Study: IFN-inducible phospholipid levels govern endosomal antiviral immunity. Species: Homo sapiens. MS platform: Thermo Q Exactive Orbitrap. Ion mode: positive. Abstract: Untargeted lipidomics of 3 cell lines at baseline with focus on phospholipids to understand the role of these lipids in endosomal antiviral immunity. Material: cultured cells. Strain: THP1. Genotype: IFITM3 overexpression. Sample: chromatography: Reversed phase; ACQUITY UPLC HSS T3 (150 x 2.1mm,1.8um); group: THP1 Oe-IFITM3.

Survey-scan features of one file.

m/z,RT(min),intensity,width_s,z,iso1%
132.147,8.15,9.3e3,30,-,-
728.588,8.18,2.9e4,4,1,58
812.539,8.18,1.3e4,92,-,-
381.297,8.18,2.0e5,5,1,25
341.305,8.18,1.7e4,13,-,-
359.316,8.18,1.5e4,4,-,-
169.177,8.18,1.1e4,21,-,-
898.609,8.18,1.0e4,39,-,-
905.574,8.21,2.3e4,7,1,55
772.549,8.21,2.1e4,4,-,-
127.119,8.21,1.1e4,27,-,-
267.280,8.21,9.5e3,11,-,-
907.589,8.21,1.5e4,4,-,-
644.932,8.21,1.1e4,59,-,-
446.237,8.21,9.7e3,27,-,-
141.092,8.24,1.3e4,31,-,-
684.562,8.24,3.0e4,5,-,-
472.411,8.24,2.0e4,4,-,-
256.227,8.27,1.2e4,5,-,-
198.198,8.27,9.4e3,67,-,-
401.341,8.27,2.2e5,5,1,31
132.133,8.27,3.2e4,34,-,-
423.323,8.27,1.0e4,4,-,-
197.211,8.30,8.8e3,9,-,-
336.326,8.33,1.5e5,5,1,21
399.347,8.33,5.5e4,9,1,31
421.328,8.33,4.7e4,7,1,31
494.361,8.33,2.7e4,7,-,-
358.308,8.33,2.2e4,4,-,-
441.394,8.33,1.8e4,9,-,-
319.299,8.33,1.3e4,4,-,-
748.548,8.33,1.0e4,9,-,-
156.079,8.33,9.6e3,27,-,-
640.536,8.33,3.9e4,5,1,32
169.177,8.33,1.1e4,16,-,-
449.337,8.39,2.0e5,5,1,28
413.266,8.39,1.7e5,5,1,25
149.023,8.39,1.6e5,7,1,9
478.389,8.39,9.7e4,4,1,27
209.081,8.39,8.1e4,7,1,14
492.405,8.39,5.9e4,4,1,31
1153.721,8.39,5.5e4,4,1,79
191.070,8.39,4.9e4,7,-,-
167.034,8.39,2.7e4,7,-,-
141.133,8.39,2.5e4,47,-,-
429.240,8.39,2.0e4,5,-,-
1175.702,8.39,1.9e4,4,1,73
441.355,8.39,1.8e4,4,-,-
874.544,8.39,8.3e4,5,1,53
597.487,8.39,5.5e4,5,1,35
879.499,8.39,3.5e4,5,1,49
155.148,8.39,3.1e4,23,-,-
857.517,8.39,2.6e4,4,-,-
901.480,8.39,1.9e4,4,-,-
573.487,8.39,1.4e4,8,-,-
466.911,8.39,1.3e4,73,-,-
774.564,8.42,3.8e4,7,1,62
796.548,8.42,2.1e4,9,1,60
762.527,8.42,9.7e3,9,-,-
596.510,8.42,3.9e4,5,-,-
814.558,8.42,1.4e4,8,-,-
168.158,8.42,1.0e4,186,-,-
155.148,8.44,3.3e4,23,-,-
843.514,8.44,1.1e4,4,-,-
154.123,8.44,1.0e4,431,-,-
174.149,8.44,9.2e3,13,-,-
393.298,8.45,1.6e5,5,1,24
900.559,8.45,1.1e5,7,1,51
623.503,8.45,5.7e4,7,1,53
388.342,8.45,5.1e4,5,-,-
905.514,8.45,4.4e4,9,1,55
429.369,8.45,4.0e4,5,-,-
259.190,8.45,3.9e4,5,-,-
838.559,8.45,3.0e4,8,1,62
458.420,8.45,2.9e4,5,-,-
472.411,8.45,2.5e4,4,-,-
250.251,8.45,1.8e4,130,-,-
249.267,8.45,1.8e4,23,-,-
301.237,8.45,1.7e4,5,-,-
927.496,8.45,1.6e4,7,-,-
532.940,8.45,1.6e4,67,-,-
884.535,8.45,1.4e4,6,-,-
249.243,8.45,1.4e4,16,-,-
204.114,8.45,1.3e4,48,-,-
235.222,8.45,1.0e4,14,-,-
441.334,8.47,2.1e4,4,-,-
197.210,8.47,8.9e3,13,-,-
204.954,8.50,1.3e4,88,-,-
552.483,8.51,3.4e4,4,-,-
241.180,8.51,9.4e3,11,-,-
788.543,8.53,1.7e4,7,-,-
337.274,8.53,1.4e4,9,-,-
816.574,8.53,1.4e4,9,-,-
809.517,8.54,2.0e4,6,1,58
840.573,8.54,2.0e4,11,-,-
413.363,8.54,1.7e4,12,-,-
302.945,8.54,1.2e4,55,-,-
826.542,8.56,2.5e4,4,-,-
831.498,8.56,1.9e4,4,1,47
854.536,8.56,1.3e4,4,-,-
